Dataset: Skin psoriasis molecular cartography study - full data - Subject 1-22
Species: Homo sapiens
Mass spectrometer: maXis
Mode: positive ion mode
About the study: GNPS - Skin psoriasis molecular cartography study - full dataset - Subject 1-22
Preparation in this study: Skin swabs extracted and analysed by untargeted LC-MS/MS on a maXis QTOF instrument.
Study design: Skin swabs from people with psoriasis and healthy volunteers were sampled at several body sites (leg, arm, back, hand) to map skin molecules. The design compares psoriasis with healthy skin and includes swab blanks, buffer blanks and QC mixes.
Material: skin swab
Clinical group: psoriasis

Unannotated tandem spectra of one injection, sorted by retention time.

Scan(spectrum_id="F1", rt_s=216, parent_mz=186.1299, moz=[163.115, 186.132, 181.132, 145.100, 165.126, 181.100, 142.100, 142.079, 163.946, 164.115, 109.096, 181.958, 99.059, 107.054], i=[100, 43, 19, 14, 12, 12, 11, 11, 11, 10, 9, 8, 7, 6])

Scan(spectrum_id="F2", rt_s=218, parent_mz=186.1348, moz=[163.116, 186.133, 181.130, 145.104, 159.008, 127.093, 182.129, 164.012], i=[100, 69, 40, 28, 12, 9, 7, 6])

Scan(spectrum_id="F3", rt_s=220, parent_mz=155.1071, moz=[155.109, 119.084, 109.100, 137.094, 95.053, 99.081, 95.084, 109.084, 138.097, 101.064, 95.077], i=[100, 50, 30, 23, 18, 15, 14, 11, 11, 10, 10])

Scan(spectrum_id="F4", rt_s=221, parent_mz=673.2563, moz=[181.049, 343.106, 313.094, 151.039, 199.059, 182.054, 325.096, 169.052, 331.162, 163.082, 344.107, 313.138, 164.047, 317.131], i=[100, 51, 34, 28, 19, 18, 15, 12, 10, 9, 9, 9, 8, 7])

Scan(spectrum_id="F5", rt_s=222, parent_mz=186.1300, moz=[163.118, 186.134, 181.127, 128.094, 167.100, 182.132, 123.116, 125.064, 146.107, 181.952, 95.018, 180.019, 164.121], i=[100, 61, 17, 12, 10, 10, 9, 9, 9, 8, 8, 6, 6])

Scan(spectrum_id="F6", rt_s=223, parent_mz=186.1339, moz=[163.115, 186.133, 181.131, 164.116, 145.108, 140.018], i=[100, 100, 43, 36, 16, 10])

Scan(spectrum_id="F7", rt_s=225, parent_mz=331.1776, moz=[313.166, 314.170, 179.068, 295.179, 125.064, 125.096, 253.043, 215.148, 313.100, 171.081, 178.055, 225.087, 107.048, 258.102], i=[100, 53, 37, 26, 25, 20, 20, 20, 20, 19, 19, 19, 18, 18])

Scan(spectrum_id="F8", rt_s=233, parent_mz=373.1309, moz=[219.064, 137.058, 175.073, 160.048, 249.080, 218.088, 251.133, 371.122, 339.176, 277.083, 294.012, 311.125, 144.052, 199.046], i=[100, 54, 39, 30, 18, 12, 12, 12, 11, 11, 10, 10, 9, 9])

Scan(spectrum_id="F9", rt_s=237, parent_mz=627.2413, moz=[209.080, 191.069, 181.050, 417.151, 177.055, 210.086, 263.090, 193.085, 181.085, 233.078, 149.058, 178.062, 167.076, 237.060], i=[100, 24, 15, 14, 13, 12, 10, 7, 6, 6, 5, 5, 5, 4])

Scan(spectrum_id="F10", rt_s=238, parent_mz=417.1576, moz=[191.073, 167.070, 181.048, 263.091, 292.071, 206.087, 383.206, 324.122, 353.117, 192.077, 235.121, 313.133, 181.084, 163.069], i=[100, 31, 30, 30, 22, 20, 19, 18, 18, 18, 18, 17, 15, 14])

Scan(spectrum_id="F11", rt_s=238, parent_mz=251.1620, moz=[251.162, 170.079, 183.096], i=[100, 10, 7])

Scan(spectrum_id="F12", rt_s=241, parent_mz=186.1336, moz=[163.114, 186.131, 181.126, 145.105, 167.106, 127.095, 182.133, 164.110, 135.079, 88.023, 161.976, 93.036, 107.050], i=[100, 93, 36, 10, 9, 8, 6, 6, 5, 4, 4, 3, 2])
